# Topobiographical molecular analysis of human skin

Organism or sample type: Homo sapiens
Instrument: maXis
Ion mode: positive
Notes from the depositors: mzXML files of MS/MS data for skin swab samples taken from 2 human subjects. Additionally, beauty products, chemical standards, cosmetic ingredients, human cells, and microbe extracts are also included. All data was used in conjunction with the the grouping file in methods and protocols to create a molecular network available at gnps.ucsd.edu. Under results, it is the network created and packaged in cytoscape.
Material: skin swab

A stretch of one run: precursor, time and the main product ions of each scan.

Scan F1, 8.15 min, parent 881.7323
109.1029 (104), 110.1103 (86), 229.1915 (111), 401.3391 (162), 423.3641 (118), 441.3690 (999), 442.3754 (297), 443.3798 (200), 878.5848 (97), 879.5910 (162)

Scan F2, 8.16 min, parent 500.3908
123.1047 (100), 135.0804 (108), 167.1068 (180), 184.1201 (100), 209.1114 (213), 337.1009 (156), 370.2596 (100), 465.3565 (999), 466.3564 (341), 467.3528 (165)

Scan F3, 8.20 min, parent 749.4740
267.1227 (134), 269.7270 (82), 365.1275 (91), 385.7985 (93), 472.2654 (85), 473.2593 (126), 692.4771 (96), 743.5655 (105), 747.4929 (137), 749.4786 (999)

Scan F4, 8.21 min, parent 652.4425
95.0487 (113), 265.1586 (137), 309.1982 (137), 337.1030 (999), 338.1082 (145), 339.1113 (169), 377.2398 (117), 477.3695 (129), 650.5009 (121), 652.4514 (362)

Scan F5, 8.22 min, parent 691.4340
135.0830 (44), 151.0712 (43), 209.0758 (78), 227.1272 (85), 241.9133 (43), 415.2318 (47), 653.4562 (59), 689.4185 (54), 689.4940 (55), 691.4385 (999)

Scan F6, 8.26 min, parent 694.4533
125.0972 (63), 211.0915 (71), 337.1107 (86), 379.2481 (54), 381.1107 (92), 416.2307 (77), 505.3557 (58), 509.3879 (52), 691.4731 (56), 694.4560 (999)

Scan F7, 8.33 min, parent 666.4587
221.1534 (120), 227.2026 (112), 377.2323 (120), 423.3590 (162), 461.3944 (141), 599.4236 (124), 600.4221 (191), 651.4630 (145), 663.4680 (427), 666.4611 (999)

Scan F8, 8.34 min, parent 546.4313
105.0464 (78), 227.1268 (449), 245.1386 (159), 341.3000 (318), 342.3089 (115), 509.3821 (138), 510.3845 (128), 511.3976 (999), 512.4033 (203), 541.4104 (70)

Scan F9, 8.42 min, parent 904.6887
177.0911 (158), 179.1102 (95), 235.1426 (95), 267.1763 (95), 420.3127 (103), 490.3385 (95), 588.4033 (142), 618.4363 (111), 901.6959 (107), 904.6861 (999)

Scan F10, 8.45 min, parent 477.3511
185.1356 (71), 197.0711 (63), 201.0232 (52), 267.1505 (58), 279.1762 (60), 307.2927 (63), 444.3951 (52), 459.3300 (58), 475.3355 (65), 477.3513 (999)

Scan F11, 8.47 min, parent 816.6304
192.0136 (95), 271.2153 (109), 291.2026 (106), 378.3316 (130), 469.3471 (127), 477.3618 (109), 799.6197 (169), 801.5456 (98), 801.6075 (165), 816.6385 (999)

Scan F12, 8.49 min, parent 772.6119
113.1311 (88), 133.0862 (148), 177.1081 (99), 184.0725 (116), 431.3206 (108), 755.5821 (182), 756.5790 (119), 757.5032 (82), 769.5641 (97), 772.6120 (999)

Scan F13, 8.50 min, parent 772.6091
119.0799 (119), 177.1105 (92), 365.1341 (130), 431.3054 (97), 484.2349 (81), 485.2899 (79), 755.5874 (211), 756.5904 (133), 757.5876 (95), 772.6086 (999)

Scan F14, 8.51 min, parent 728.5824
163.1078 (118), 361.2267 (128), 453.2482 (201), 454.2462 (125), 484.3704 (128), 521.3799 (186), 691.4764 (161), 711.5657 (244), 712.5676 (113), 728.5887 (999)

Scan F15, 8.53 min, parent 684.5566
133.0859 (109), 341.3414 (94), 365.1387 (86), 366.1373 (65), 415.2441 (80), 423.3586 (75), 667.5337 (243), 668.5385 (79), 669.5444 (73), 684.5609 (999)

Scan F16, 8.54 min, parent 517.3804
105.0366 (83), 177.0890 (107), 213.1040 (72), 229.1489 (86), 281.9577 (72), 389.3188 (75), 461.3576 (86), 481.3784 (72), 515.3746 (95), 517.3856 (999)

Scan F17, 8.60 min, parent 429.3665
95.0858 (68), 105.0699 (66), 133.1022 (62), 161.0956 (81), 173.1425 (55), 253.1876 (62), 299.2391 (57), 411.3607 (129), 427.3589 (85), 429.3713 (999)

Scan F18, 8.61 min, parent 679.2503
337.1027 (439), 338.1062 (121), 365.1341 (999), 366.1369 (251), 367.1409 (86), 676.1732 (51), 676.4438 (51), 676.4858 (45), 677.4714 (95), 677.5969 (44)

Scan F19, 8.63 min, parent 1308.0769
429.3737 (30), 451.3539 (999), 452.3554 (371), 453.3603 (39), 469.3641 (348), 470.3659 (75), 879.7228 (745), 880.7225 (441), 881.7263 (189), 882.7200 (35)

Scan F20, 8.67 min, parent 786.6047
243.2101 (422), 260.2370 (535), 278.2435 (213), 337.1035 (272), 588.5380 (493), 589.5370 (318), 606.5408 (468), 750.5928 (999), 751.5928 (364), 752.5982 (230)

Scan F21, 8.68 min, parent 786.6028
260.2380 (350), 503.2927 (141), 588.5306 (999), 589.5359 (148), 590.5341 (159), 604.5198 (205), 606.5472 (191), 750.5853 (611), 751.5846 (357), 784.5853 (159)

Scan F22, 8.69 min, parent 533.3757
110.0606 (64), 194.1211 (62), 227.2008 (76), 337.1049 (64), 365.1382 (76), 366.1100 (59), 415.3390 (59), 495.3955 (92), 523.8062 (59), 533.3798 (999)

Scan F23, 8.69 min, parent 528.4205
121.0649 (93), 125.0593 (84), 163.1078 (116), 209.1168 (96), 227.1207 (93), 365.1375 (93), 493.3892 (999), 494.3927 (505), 495.3932 (160), 507.4012 (84)

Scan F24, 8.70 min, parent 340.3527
105.0324 (102), 117.0728 (22), 146.0657 (19), 163.0734 (255), 325.0699 (23), 325.2026 (22), 337.1015 (29), 338.1058 (369), 338.2158 (20), 340.3557 (999)

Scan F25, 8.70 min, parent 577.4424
115.1106 (170), 173.1526 (305), 261.1086 (276), 269.7216 (170), 337.1038 (475), 365.1343 (223), 568.9304 (234), 569.4339 (514), 569.9349 (181), 577.4475 (999)

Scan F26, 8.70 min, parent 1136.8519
193.1060 (98), 211.1722 (84), 345.2095 (95), 385.2452 (84), 448.3357 (84), 592.4625 (84), 1115.7949 (98), 1133.7042 (88), 1134.8489 (88), 1136.8619 (999)

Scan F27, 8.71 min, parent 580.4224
173.1522 (310), 568.9404 (350), 569.4391 (575), 569.9326 (282), 571.4112 (457), 571.9099 (277), 577.4435 (999), 577.9514 (530), 578.4452 (592), 580.4268 (745)

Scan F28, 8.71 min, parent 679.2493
283.2635 (88), 337.1048 (783), 338.1078 (233), 365.1337 (999), 366.1331 (310), 367.1424 (76), 675.4590 (97), 676.4671 (61), 676.6044 (69), 677.4683 (94)

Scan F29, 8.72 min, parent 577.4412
117.0907 (125), 173.1527 (123), 261.1063 (149), 295.2233 (151), 337.1019 (330), 365.1283 (231), 568.9325 (475), 569.4271 (186), 575.3903 (115), 577.4466 (999)

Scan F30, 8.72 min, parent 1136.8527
129.0719 (90), 238.0940 (97), 282.1472 (83), 289.2376 (86), 393.1715 (104), 401.3065 (97), 483.3616 (93), 549.3921 (86), 601.4434 (97), 1136.8594 (999)
